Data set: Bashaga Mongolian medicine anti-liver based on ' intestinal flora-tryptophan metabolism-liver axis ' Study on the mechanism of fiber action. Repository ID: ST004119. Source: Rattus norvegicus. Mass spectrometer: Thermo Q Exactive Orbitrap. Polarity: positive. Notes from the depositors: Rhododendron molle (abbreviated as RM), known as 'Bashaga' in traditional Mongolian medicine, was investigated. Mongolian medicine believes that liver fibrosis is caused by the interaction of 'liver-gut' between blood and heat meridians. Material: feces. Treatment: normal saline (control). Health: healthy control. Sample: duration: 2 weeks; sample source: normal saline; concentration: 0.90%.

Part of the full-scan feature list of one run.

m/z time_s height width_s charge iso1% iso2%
739.496 599 6.0e5 32 - - -
703.472 599 4.7e5 30 - - -
693.554 599 4.2e5 54 - - -
853.511 599 4.2e5 24 2 98 -
205.123 599 3.7e5 17 - - -
751.992 599 3.0e5 9 - - -
786.501 599 2.6e5 15 - - -
619.046 599 2.5e5 24 - - -
446.265 602 2.2e6 24 2 55 -
760.505 602 2.0e6 28 2 83 -
294.279 602 1.9e6 11 1 20 -
784.996 602 1.9e6 22 2 74 -
350.290 602 1.7e6 9 - - -
762.983 602 1.6e6 24 2 64 -
807.009 602 1.6e6 26 2 94 -
355.246 602 1.5e6 9 - - -
851.035 602 1.5e6 24 2 111 -
741.471 602 8.6e5 28 - - -
333.264 602 8.3e5 9 - - -
110.522 602 5.9e5 13 - - -
603.053 602 5.6e5 26 - - -
518.393 602 5.1e5 15 - - -
588.044 602 4.2e5 15 3 77 -
891.522 602 4.1e5 17 - - -
411.326 602 4.1e5 9 - - -
604.371 602 2.7e5 24 - - -
832.503 602 2.4e5 20 - - -
716.443 602 2.2e5 39 - - -
409.347 604 1.9e6 9 1 30 -
427.358 604 1.5e6 9 - - -
787.474 604 8.6e5 17 2 69 -
809.486 604 6.1e5 19 2 81 -
451.318 604 5.9e5 9 - - -
286.907 604 4.9e5 43 - - -
102.034 604 3.1e5 24 - - -
425.342 606 2.3e6 9 - - -
443.352 606 1.5e6 15 - - -
110.522 606 9.1e5 9 - - -
407.332 606 7.5e5 13 - - -
765.461 606 7.3e5 15 2 68 -
